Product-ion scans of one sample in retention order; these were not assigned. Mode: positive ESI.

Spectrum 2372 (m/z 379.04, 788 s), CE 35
310.98 / 100%, 309.97 / 32%

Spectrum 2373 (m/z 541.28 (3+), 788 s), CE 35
736.90 / 100%, 680.23 / 4%, 583.00 / 2%, 525.71 / 4%, 509.90 / 5%,
498.04 / 3%, 491.67 / 13%, 483.98 / 1%, 482.33 / 1%, 456.31 / 1%

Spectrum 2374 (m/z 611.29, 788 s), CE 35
579.32 / 11%, 578.29 / 24%, 450.27 / 28%, 449.23 / 100%, 448.25 / 39%,
437.17 / 13%, 436.25 / 6%, 399.25 / 25%, 398.23 / 89%, 397.23 / 45%,
369.24 / 8%, 366.27 / 12%, 196.20 / 7%, 195.10 / 15%

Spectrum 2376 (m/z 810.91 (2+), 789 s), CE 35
1222.56 / 5%, 1221.60 / 8%, 1165.54 / 9%, 1164.51 / 19%, 1065.55 / 7%,
794.05 / 5%, 793.32 / 6%, 788.16 / 23%, 737.46 / 12%, 736.63 / 100%,
722.62 / 12%, 680.49 / 30%, 679.81 / 31%, 666.08 / 15%

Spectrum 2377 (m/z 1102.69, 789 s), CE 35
1084.76 / 42%, 1083.77 / 20%, 1044.60 / 27%, 1043.49 / 9%, 893.41 / 9%,
892.41 / 12%, 666.37 / 95%, 665.39 / 100%, 648.35 / 26%, 647.33 / 26%,
607.27 / 14%, 486.25 / 22%, 485.27 / 13%, 339.13 / 8%

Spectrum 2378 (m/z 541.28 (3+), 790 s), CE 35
737.46 / 12%, 736.74 / 100%, 728.52 / 1%, 680.13 / 6%, 582.88 / 2%,
574.68 / 2%, 526.10 / 5%, 525.35 / 2%, 509.82 / 9%, 498.06 / 7%,
491.57 / 13%, 482.08 / 3%, 456.35 / 2%, 405.17 / 2%

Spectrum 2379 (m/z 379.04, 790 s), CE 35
310.96 / 100%, 309.98 / 31%

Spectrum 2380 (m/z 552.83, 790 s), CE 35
543.43 / 75%, 542.09 / 37%, 538.60 / 69%, 534.07 / 41%, 529.68 / 43%,
527.94 / 100%, 510.52 / 59%, 495.75 / 31%, 483.49 / 39%, 472.02 / 49%,
468.13 / 54%, 457.03 / 40%, 325.38 / 70%, 324.34 / 48%

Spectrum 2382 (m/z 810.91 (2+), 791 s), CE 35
1221.56 / 7%, 1165.57 / 6%, 1164.55 / 18%, 1065.43 / 9%, 794.04 / 5%,
793.22 / 7%, 788.16 / 22%, 737.53 / 11%, 736.62 / 100%, 722.53 / 10%,
680.91 / 6%, 680.06 / 48%, 666.50 / 7%, 665.87 / 8%

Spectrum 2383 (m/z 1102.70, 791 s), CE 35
1084.58 / 35%, 1083.66 / 18%, 1044.51 / 21%, 1043.39 / 11%, 892.42 / 14%,
666.40 / 100%, 665.29 / 88%, 648.48 / 24%, 647.34 / 24%, 608.43 / 10%,
607.40 / 11%, 486.22 / 21%, 485.31 / 21%, 339.19 / 9%

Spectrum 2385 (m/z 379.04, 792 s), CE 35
310.97 / 100%, 309.98 / 31%

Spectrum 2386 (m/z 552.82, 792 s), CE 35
542.26 / 37%, 541.51 / 51%, 538.51 / 38%, 529.54 / 100%, 527.61 / 61%,
498.63 / 74%, 495.65 / 61%, 494.81 / 37%, 457.26 / 71%, 451.34 / 78%,
448.34 / 44%, 438.94 / 93%, 333.18 / 46%, 297.33 / 39%

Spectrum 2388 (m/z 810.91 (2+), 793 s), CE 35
1221.47 / 10%, 1165.53 / 14%, 1164.55 / 23%, 1065.48 / 16%, 994.41 / 9%,
793.57 / 12%, 788.14 / 23%, 737.02 / 67%, 736.35 / 100%, 727.99 / 8%,
722.64 / 17%, 680.16 / 83%, 666.54 / 13%, 665.82 / 12%

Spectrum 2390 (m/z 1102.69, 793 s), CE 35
1084.59 / 53%, 1044.44 / 28%, 893.47 / 9%, 892.46 / 12%, 891.61 / 8%,
666.29 / 100%, 665.32 / 78%, 648.43 / 23%, 647.34 / 22%, 608.28 / 8%,
607.33 / 8%, 486.37 / 23%, 485.30 / 15%, 339.19 / 14%

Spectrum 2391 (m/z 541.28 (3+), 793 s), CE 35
736.94 / 100%, 680.73 / 4%, 680.00 / 2%, 582.95 / 1%, 525.99 / 6%,
509.97 / 8%, 497.88 / 3%, 491.55 / 8%, 482.47 / 1%, 456.23 / 2%,
336.20 / 1%

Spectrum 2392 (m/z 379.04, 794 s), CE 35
311.05 / 100%, 310.07 / 30%

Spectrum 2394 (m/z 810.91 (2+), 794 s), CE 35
1221.56 / 6%, 1165.55 / 10%, 1164.54 / 16%, 1065.51 / 7%, 793.25 / 8%,
788.47 / 13%, 787.82 / 6%, 737.48 / 10%, 736.61 / 100%, 723.22 / 6%,
722.43 / 6%, 680.46 / 28%, 679.83 / 26%, 666.10 / 12%

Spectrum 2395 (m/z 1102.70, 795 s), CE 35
1084.73 / 29%, 1083.68 / 17%, 1044.51 / 19%, 1043.60 / 9%, 892.41 / 9%,
891.54 / 7%, 666.35 / 83%, 665.31 / 100%, 648.39 / 30%, 647.36 / 39%,
607.38 / 9%, 486.24 / 12%, 485.24 / 21%, 339.14 / 9%

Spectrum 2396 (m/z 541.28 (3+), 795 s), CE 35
1222.76 / 3%, 808.60 / 2%, 737.53 / 17%, 736.78 / 100%, 680.42 / 8%,
529.58 / 2%, 526.02 / 3%, 523.23 / 2%, 509.88 / 13%, 498.11 / 3%,
491.59 / 20%, 482.26 / 2%, 474.99 / 2%, 337.15 / 2%

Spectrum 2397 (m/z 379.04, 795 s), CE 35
310.99 / 100%, 310.01 / 32%

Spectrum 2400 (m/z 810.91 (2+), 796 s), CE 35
1222.57 / 9%, 1221.57 / 9%, 1165.62 / 14%, 1164.47 / 31%, 1065.48 / 13%,
793.61 / 19%, 788.95 / 7%, 788.11 / 22%, 737.04 / 85%, 736.33 / 100%,
722.59 / 19%, 680.12 / 89%, 666.41 / 9%, 665.80 / 14%

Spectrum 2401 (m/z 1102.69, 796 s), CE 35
1084.65 / 42%, 1083.55 / 16%, 1044.47 / 21%, 1043.48 / 10%, 989.54 / 6%,
893.32 / 6%, 892.27 / 8%, 666.35 / 93%, 665.31 / 100%, 648.40 / 20%,
647.32 / 34%, 607.45 / 10%, 486.31 / 20%, 485.31 / 23%

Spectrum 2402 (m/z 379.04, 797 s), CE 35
311.04 / 100%, 310.11 / 34%

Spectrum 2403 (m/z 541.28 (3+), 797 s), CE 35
736.87 / 100%, 680.28 / 5%, 626.40 / 1%, 583.17 / 1%, 533.69 / 2%,
526.28 / 1%, 525.63 / 4%, 509.94 / 8%, 498.93 / 1%, 498.13 / 3%,
491.51 / 9%, 483.93 / 1%, 453.95 / 3%, 412.27 / 1%

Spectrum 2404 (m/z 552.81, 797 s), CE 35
541.95 / 100%, 538.56 / 39%, 535.25 / 17%, 534.03 / 28%, 522.54 / 15%,
519.66 / 22%, 518.38 / 21%, 498.43 / 29%, 496.08 / 19%, 495.37 / 19%,
481.32 / 18%, 466.61 / 17%, 460.38 / 14%, 425.96 / 31%

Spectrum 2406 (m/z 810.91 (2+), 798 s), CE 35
1221.52 / 8%, 1165.52 / 10%, 1164.46 / 22%, 1065.48 / 8%, 994.46 / 6%,
793.62 / 6%, 788.17 / 18%, 737.41 / 15%, 736.57 / 100%, 722.63 / 14%,
680.62 / 24%, 679.87 / 35%, 666.73 / 7%, 665.90 / 8%

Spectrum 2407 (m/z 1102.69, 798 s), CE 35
1084.65 / 42%, 1083.58 / 7%, 1044.51 / 30%, 893.33 / 10%, 892.50 / 12%,
666.33 / 100%, 665.26 / 70%, 648.37 / 33%, 647.25 / 26%, 608.31 / 12%,
607.37 / 13%, 486.31 / 17%, 485.34 / 18%, 339.21 / 7%

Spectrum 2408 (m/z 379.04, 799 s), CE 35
311.02 / 100%, 310.13 / 39%

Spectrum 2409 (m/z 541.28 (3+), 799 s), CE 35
1222.52 / 1%, 737.49 / 9%, 736.79 / 100%, 680.31 / 5%, 627.31 / 1%,
626.37 / 1%, 583.15 / 2%, 526.04 / 4%, 523.21 / 1%, 509.90 / 11%,
498.09 / 5%, 491.61 / 11%, 453.81 / 1%, 337.14 / 1%

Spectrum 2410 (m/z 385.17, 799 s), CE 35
347.12 / 8%, 309.30 / 7%, 296.31 / 7%, 295.11 / 16%, 270.26 / 8%,
252.95 / 100%, 239.06 / 5%, 235.06 / 6%, 231.45 / 8%, 222.97 / 19%,
217.02 / 7%, 199.21 / 5%, 163.14 / 11%, 145.07 / 5%

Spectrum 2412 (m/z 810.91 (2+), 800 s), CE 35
1222.58 / 4%, 1221.60 / 7%, 1165.56 / 10%, 1164.55 / 16%, 1065.59 / 7%,
793.24 / 8%, 788.09 / 22%, 737.51 / 11%, 736.57 / 100%, 727.67 / 5%,
723.16 / 5%, 722.50 / 9%, 680.19 / 59%, 666.06 / 12%

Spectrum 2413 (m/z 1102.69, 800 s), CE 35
1084.65 / 49%, 1083.57 / 11%, 1044.50 / 23%, 1043.68 / 16%, 893.37 / 9%,
892.33 / 15%, 666.30 / 100%, 665.28 / 95%, 648.24 / 28%, 647.31 / 32%,
608.41 / 12%, 607.32 / 11%, 486.28 / 16%, 485.27 / 23%

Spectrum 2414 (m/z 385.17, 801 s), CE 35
376.15 / 27%, 367.08 / 35%, 355.29 / 7%, 353.24 / 6%, 326.74 / 16%,
320.94 / 13%, 320.18 / 22%, 302.75 / 5%, 298.33 / 7%, 252.96 / 100%,
223.04 / 16%, 187.07 / 7%, 163.06 / 13%, 144.88 / 7%

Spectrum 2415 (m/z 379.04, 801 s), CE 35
311.03 / 100%, 310.13 / 37%

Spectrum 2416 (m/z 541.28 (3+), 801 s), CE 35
1222.63 / 1%, 737.01 / 100%, 736.36 / 44%, 680.02 / 4%, 626.30 / 2%,
583.69 / 2%, 582.90 / 4%, 525.85 / 6%, 509.90 / 14%, 498.02 / 10%,
491.50 / 27%, 482.54 / 2%, 456.27 / 2%, 453.82 / 2%

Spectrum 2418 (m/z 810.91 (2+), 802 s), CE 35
1222.60 / 9%, 1221.59 / 10%, 1165.54 / 16%, 1164.57 / 29%, 1065.51 / 12%,
793.23 / 20%, 788.15 / 36%, 737.04 / 93%, 736.43 / 100%, 727.74 / 9%,
723.10 / 9%, 722.43 / 13%, 680.09 / 83%, 666.11 / 19%

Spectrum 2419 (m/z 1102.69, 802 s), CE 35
1084.63 / 30%, 1083.66 / 12%, 1044.37 / 18%, 1043.53 / 10%, 971.50 / 6%,
892.35 / 9%, 666.36 / 70%, 665.28 / 100%, 648.31 / 18%, 647.29 / 33%,
608.42 / 6%, 607.56 / 7%, 486.34 / 15%, 485.24 / 23%

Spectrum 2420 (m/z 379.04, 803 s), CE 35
311.00 / 100%, 310.05 / 33%

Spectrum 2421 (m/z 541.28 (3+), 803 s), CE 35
1222.57 / 1%, 1066.52 / 1%, 737.44 / 14%, 736.80 / 100%, 728.49 / 1%,
680.25 / 6%, 626.44 / 2%, 583.25 / 2%, 526.04 / 7%, 525.28 / 2%,
509.85 / 10%, 498.03 / 5%, 491.57 / 15%, 482.36 / 1%

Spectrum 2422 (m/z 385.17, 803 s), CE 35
378.23 / 13%, 376.32 / 57%, 368.11 / 23%, 367.21 / 24%, 362.74 / 19%,
361.79 / 13%, 359.68 / 15%, 341.22 / 18%, 285.83 / 11%, 264.40 / 12%,
253.05 / 100%, 223.05 / 14%, 217.02 / 11%, 115.11 / 17%

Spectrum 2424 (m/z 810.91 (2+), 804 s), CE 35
1222.61 / 6%, 1221.63 / 9%, 1165.55 / 12%, 1164.55 / 26%, 1066.60 / 6%,
1065.52 / 9%, 793.59 / 10%, 788.21 / 30%, 737.11 / 66%, 736.40 / 100%,
722.65 / 19%, 680.53 / 34%, 679.91 / 44%, 666.14 / 15%

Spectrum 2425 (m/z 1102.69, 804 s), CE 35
1084.59 / 35%, 1083.59 / 10%, 1044.45 / 25%, 1043.46 / 11%, 971.58 / 12%,
892.46 / 7%, 666.38 / 70%, 665.38 / 100%, 648.33 / 24%, 647.39 / 21%,
607.29 / 12%, 486.31 / 18%, 485.35 / 17%, 339.19 / 6%

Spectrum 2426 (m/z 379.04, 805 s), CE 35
311.04 / 100%, 310.12 / 36%

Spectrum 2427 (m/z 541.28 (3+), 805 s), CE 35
808.44 / 2%, 736.97 / 100%, 680.42 / 3%, 627.32 / 1%, 626.17 / 1%,
582.86 / 3%, 526.07 / 3%, 525.31 / 2%, 509.97 / 6%, 498.13 / 3%,
491.62 / 13%, 407.31 / 1%, 405.68 / 1%

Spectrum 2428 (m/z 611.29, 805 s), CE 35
579.27 / 9%, 578.33 / 28%, 450.29 / 23%, 449.26 / 92%, 448.32 / 46%,
437.22 / 18%, 399.44 / 23%, 398.30 / 100%, 397.28 / 48%, 369.26 / 10%,
366.32 / 13%, 236.09 / 8%, 196.15 / 8%, 195.08 / 14%

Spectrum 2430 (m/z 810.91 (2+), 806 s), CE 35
1222.61 / 5%, 1221.58 / 7%, 1165.59 / 11%, 1164.45 / 16%, 1065.45 / 6%,
793.57 / 8%, 788.61 / 9%, 787.82 / 12%, 737.52 / 10%, 736.61 / 100%,
722.66 / 11%, 680.99 / 6%, 680.11 / 55%, 666.12 / 12%

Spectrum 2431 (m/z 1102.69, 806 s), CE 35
1084.62 / 39%, 1083.69 / 12%, 1044.53 / 24%, 1043.87 / 12%, 971.40 / 10%,
892.42 / 13%, 666.42 / 86%, 665.31 / 100%, 648.41 / 22%, 647.37 / 35%,
608.42 / 9%, 607.35 / 10%, 486.33 / 21%, 485.29 / 21%

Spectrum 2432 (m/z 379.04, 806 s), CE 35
310.99 / 100%, 309.99 / 31%

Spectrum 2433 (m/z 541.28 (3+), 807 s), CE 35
737.13 / 100%, 736.45 / 23%, 680.49 / 7%, 679.83 / 1%, 583.12 / 2%,
529.53 / 1%, 526.37 / 2%, 525.65 / 8%, 509.92 / 11%, 497.86 / 2%,
491.58 / 18%, 456.28 / 2%

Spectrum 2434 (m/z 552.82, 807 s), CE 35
541.71 / 100%, 538.50 / 58%, 534.12 / 28%, 532.45 / 19%, 528.10 / 27%,
510.88 / 28%, 509.70 / 35%, 504.49 / 29%, 495.76 / 39%, 494.84 / 23%,
438.56 / 40%, 426.09 / 22%, 391.01 / 19%, 325.23 / 25%

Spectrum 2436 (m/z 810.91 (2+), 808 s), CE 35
1222.60 / 5%, 1221.60 / 7%, 1165.59 / 10%, 1164.60 / 20%, 1066.49 / 5%,
1065.49 / 7%, 793.66 / 11%, 788.14 / 17%, 737.42 / 12%, 736.61 / 100%,
722.63 / 13%, 681.01 / 7%, 680.12 / 54%, 666.12 / 16%

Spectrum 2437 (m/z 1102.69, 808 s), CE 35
1084.62 / 33%, 1083.87 / 12%, 1044.40 / 26%, 989.46 / 7%, 971.43 / 9%,
892.47 / 13%, 666.33 / 100%, 665.30 / 90%, 648.30 / 29%, 647.51 / 22%,
607.33 / 10%, 486.31 / 21%, 485.26 / 15%, 339.29 / 9%

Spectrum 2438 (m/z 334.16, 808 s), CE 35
316.15 / 90%, 298.09 / 8%, 217.04 / 100%, 201.14 / 1%, 189.19 / 9%

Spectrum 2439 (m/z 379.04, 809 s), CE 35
310.95 / 100%, 309.92 / 31%

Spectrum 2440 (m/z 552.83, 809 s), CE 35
547.32 / 54%, 543.47 / 96%, 534.93 / 49%, 534.21 / 49%, 533.35 / 84%,
527.68 / 49%, 516.50 / 45%, 504.54 / 99%, 466.37 / 55%, 457.27 / 100%,
438.99 / 60%, 430.62 / 55%, 426.05 / 73%, 324.18 / 72%

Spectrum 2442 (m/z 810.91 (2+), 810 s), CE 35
1222.55 / 4%, 1221.59 / 6%, 1165.56 / 9%, 1164.51 / 16%, 1065.55 / 7%,
994.54 / 4%, 793.24 / 7%, 788.09 / 15%, 737.43 / 8%, 736.58 / 100%,
722.59 / 15%, 680.62 / 18%, 679.94 / 35%, 666.08 / 13%

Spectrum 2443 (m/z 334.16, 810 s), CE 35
316.12 / 99%, 298.04 / 7%, 217.14 / 100%, 189.12 / 9%, 118.23 / 1%

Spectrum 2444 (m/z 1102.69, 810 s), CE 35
1084.58 / 54%, 1083.59 / 13%, 1044.47 / 28%, 893.49 / 8%, 892.45 / 10%,
666.31 / 100%, 665.34 / 90%, 648.36 / 29%, 647.33 / 19%, 608.39 / 11%,
607.29 / 8%, 486.30 / 24%, 485.35 / 22%, 339.27 / 9%

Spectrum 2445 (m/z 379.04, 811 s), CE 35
310.98 / 100%, 309.99 / 32%

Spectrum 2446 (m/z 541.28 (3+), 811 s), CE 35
808.40 / 1%, 736.85 / 100%, 680.22 / 5%, 626.21 / 1%, 583.06 / 3%,
526.08 / 4%, 525.10 / 1%, 509.93 / 7%, 498.07 / 3%, 491.54 / 14%,
484.14 / 1%, 475.21 / 1%, 405.04 / 2%

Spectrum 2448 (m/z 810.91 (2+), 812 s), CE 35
1221.50 / 8%, 1165.58 / 10%, 1164.50 / 18%, 1065.44 / 8%, 793.34 / 10%,
788.11 / 19%, 737.41 / 12%, 736.56 / 100%, 727.72 / 5%, 723.19 / 9%,
722.40 / 7%, 680.07 / 56%, 666.55 / 5%, 665.84 / 8%

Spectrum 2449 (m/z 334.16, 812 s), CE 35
316.14 / 100%, 298.02 / 7%, 270.08 / 1%, 217.06 / 100%, 189.18 / 10%

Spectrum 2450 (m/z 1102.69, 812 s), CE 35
1084.62 / 44%, 1083.53 / 11%, 1044.49 / 20%, 1043.67 / 13%, 892.44 / 11%,
666.30 / 77%, 665.35 / 100%, 648.43 / 24%, 647.34 / 36%, 608.35 / 10%,
607.32 / 12%, 486.30 / 18%, 485.31 / 21%, 339.28 / 12%

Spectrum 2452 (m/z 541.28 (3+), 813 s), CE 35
737.40 / 24%, 736.73 / 100%, 728.35 / 1%, 680.33 / 6%, 627.15 / 1%,
583.43 / 1%, 533.36 / 1%, 526.05 / 10%, 510.03 / 10%, 502.64 / 1%,
498.44 / 3%, 497.81 / 2%, 491.58 / 14%, 484.90 / 1%

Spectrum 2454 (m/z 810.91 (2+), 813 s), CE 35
1221.64 / 9%, 1165.60 / 10%, 1164.57 / 18%, 1065.59 / 8%, 793.14 / 7%,
788.58 / 15%, 787.83 / 9%, 737.40 / 15%, 736.60 / 100%, 727.73 / 6%,
723.07 / 10%, 722.38 / 7%, 680.08 / 49%, 666.11 / 12%

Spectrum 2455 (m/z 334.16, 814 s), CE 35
316.12 / 98%, 298.15 / 6%, 217.08 / 100%, 189.13 / 9%

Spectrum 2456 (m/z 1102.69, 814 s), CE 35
1084.73 / 34%, 1084.06 / 9%, 1044.57 / 31%, 1043.79 / 8%, 893.36 / 8%,
892.35 / 16%, 666.33 / 100%, 665.25 / 83%, 648.31 / 35%, 647.31 / 19%,
608.42 / 8%, 486.31 / 17%, 485.37 / 22%, 339.23 / 6%

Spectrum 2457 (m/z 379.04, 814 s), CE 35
311.03 / 100%, 310.12 / 42%

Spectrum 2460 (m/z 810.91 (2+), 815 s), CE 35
1221.57 / 6%, 1165.53 / 8%, 1164.53 / 17%, 1065.54 / 8%, 801.80 / 5%,
788.63 / 10%, 787.89 / 9%, 737.42 / 13%, 736.56 / 100%, 727.78 / 6%,
722.64 / 13%, 680.97 / 6%, 680.06 / 50%, 666.09 / 14%

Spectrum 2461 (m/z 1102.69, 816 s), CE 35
1084.67 / 46%, 1083.46 / 15%, 1044.48 / 26%, 1043.51 / 9%, 893.47 / 10%,
892.35 / 20%, 666.27 / 99%, 665.27 / 100%, 648.29 / 30%, 647.28 / 38%,
607.25 / 13%, 486.29 / 24%, 485.29 / 28%, 339.23 / 11%

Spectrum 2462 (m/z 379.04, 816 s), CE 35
311.05 / 100%, 310.12 / 36%

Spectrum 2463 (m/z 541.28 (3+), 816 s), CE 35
1222.62 / 1%, 737.51 / 10%, 736.81 / 100%, 680.33 / 7%, 626.23 / 2%,
583.01 / 2%, 526.06 / 7%, 525.38 / 2%, 509.93 / 10%, 498.02 / 3%,
491.57 / 15%, 484.11 / 2%, 482.33 / 1%, 456.13 / 1%

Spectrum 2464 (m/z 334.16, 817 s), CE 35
325.25 / 2%, 316.20 / 100%, 298.07 / 7%, 229.10 / 8%, 217.07 / 95%,
189.18 / 7%, 118.09 / 1%

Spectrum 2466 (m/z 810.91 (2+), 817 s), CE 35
1222.55 / 5%, 1221.59 / 5%, 1165.64 / 9%, 1164.67 / 18%, 1065.41 / 8%,
801.63 / 5%, 793.18 / 6%, 788.12 / 16%, 737.53 / 10%, 736.59 / 100%,
727.79 / 6%, 722.73 / 10%, 680.08 / 45%, 665.92 / 8%

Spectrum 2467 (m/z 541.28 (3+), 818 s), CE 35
809.48 / 1%, 737.43 / 17%, 736.77 / 100%, 680.31 / 6%, 626.27 / 2%,
583.27 / 2%, 529.48 / 2%, 525.93 / 6%, 524.92 / 2%, 510.04 / 11%,
498.09 / 5%, 491.57 / 17%, 456.33 / 1%, 454.32 / 1%

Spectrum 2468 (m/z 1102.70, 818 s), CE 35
1084.69 / 44%, 1083.56 / 15%, 1044.52 / 29%, 1043.36 / 8%, 893.19 / 8%,
892.37 / 7%, 666.30 / 90%, 665.29 / 100%, 648.27 / 18%, 647.34 / 26%,
607.25 / 14%, 486.43 / 20%, 485.43 / 22%, 339.23 / 8%

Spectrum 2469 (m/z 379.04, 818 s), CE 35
310.97 / 100%, 309.99 / 32%

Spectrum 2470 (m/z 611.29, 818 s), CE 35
579.29 / 9%, 578.26 / 33%, 450.26 / 19%, 449.24 / 95%, 448.22 / 40%,
437.22 / 14%, 436.28 / 6%, 399.32 / 17%, 398.25 / 100%, 397.22 / 44%,
369.30 / 9%, 366.22 / 12%, 236.31 / 7%, 195.15 / 18%

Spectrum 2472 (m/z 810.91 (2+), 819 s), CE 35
1221.57 / 5%, 1165.59 / 10%, 1164.61 / 16%, 1066.64 / 4%, 1065.56 / 7%,
994.42 / 5%, 793.25 / 8%, 788.07 / 13%, 737.51 / 16%, 736.55 / 100%,
722.63 / 14%, 681.00 / 9%, 680.06 / 61%, 666.21 / 11%

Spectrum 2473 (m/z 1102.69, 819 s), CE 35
1084.60 / 29%, 1083.67 / 18%, 1044.38 / 28%, 1043.46 / 8%, 893.32 / 9%,
892.32 / 9%, 666.38 / 82%, 665.30 / 100%, 648.30 / 19%, 647.30 / 28%,
608.44 / 8%, 607.38 / 7%, 486.20 / 19%, 485.27 / 22%

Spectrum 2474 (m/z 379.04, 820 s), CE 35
311.00 / 100%, 310.01 / 33%

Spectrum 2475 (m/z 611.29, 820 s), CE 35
579.33 / 8%, 578.37 / 26%, 450.32 / 16%, 449.22 / 100%, 448.22 / 40%,
437.22 / 12%, 436.23 / 6%, 399.32 / 17%, 398.28 / 96%, 397.26 / 45%,
369.24 / 11%, 366.26 / 11%, 365.35 / 7%, 195.15 / 16%

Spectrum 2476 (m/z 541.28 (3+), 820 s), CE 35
808.39 / 1%, 737.50 / 16%, 736.72 / 100%, 680.23 / 4%, 627.38 / 1%,
626.38 / 2%, 582.88 / 2%, 526.08 / 5%, 520.41 / 1%, 509.95 / 9%,
498.09 / 5%, 491.51 / 14%, 482.32 / 1%, 456.17 / 1%

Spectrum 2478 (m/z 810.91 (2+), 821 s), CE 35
1221.57 / 7%, 1165.50 / 8%, 1164.49 / 14%, 1066.55 / 5%, 1065.48 / 7%,
793.59 / 10%, 788.67 / 8%, 787.83 / 10%, 737.48 / 13%, 736.56 / 100%,
727.96 / 4%, 722.65 / 13%, 680.16 / 53%, 666.03 / 11%

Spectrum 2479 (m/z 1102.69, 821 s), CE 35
1084.57 / 44%, 1083.74 / 14%, 1044.38 / 32%, 971.50 / 10%, 893.37 / 8%,
892.47 / 12%, 666.39 / 99%, 665.31 / 100%, 648.33 / 27%, 647.29 / 30%,
608.42 / 11%, 607.45 / 12%, 486.32 / 16%, 485.29 / 17%

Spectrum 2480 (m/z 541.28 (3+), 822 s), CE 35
808.60 / 2%, 737.38 / 13%, 736.67 / 100%, 680.57 / 3%, 626.38 / 2%,
583.08 / 3%, 525.88 / 4%, 524.96 / 2%, 510.41 / 2%, 509.67 / 6%,
491.52 / 15%, 482.37 / 3%, 474.85 / 2%, 456.33 / 2%

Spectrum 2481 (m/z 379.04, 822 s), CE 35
311.03 / 100%, 310.12 / 40%

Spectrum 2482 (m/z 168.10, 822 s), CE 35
151.09 / 100%

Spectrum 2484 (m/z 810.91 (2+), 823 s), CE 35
1221.53 / 12%, 1165.63 / 15%, 1164.55 / 30%, 1065.54 / 16%, 793.16 / 15%,
788.10 / 33%, 737.00 / 93%, 736.29 / 100%, 723.15 / 12%, 722.52 / 16%,
680.53 / 44%, 679.91 / 52%, 666.53 / 14%, 665.87 / 11%

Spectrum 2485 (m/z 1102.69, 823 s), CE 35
1084.72 / 39%, 1083.97 / 14%, 1044.47 / 28%, 892.43 / 11%, 666.32 / 93%,
665.32 / 100%, 648.34 / 29%, 647.29 / 30%, 608.33 / 9%, 607.28 / 12%,
487.37 / 8%, 486.31 / 26%, 485.35 / 20%, 339.09 / 9%

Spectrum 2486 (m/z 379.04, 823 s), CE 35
311.04 / 100%, 310.09 / 37%

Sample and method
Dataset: Comparison of leaf metabolites among spinach varieties 2
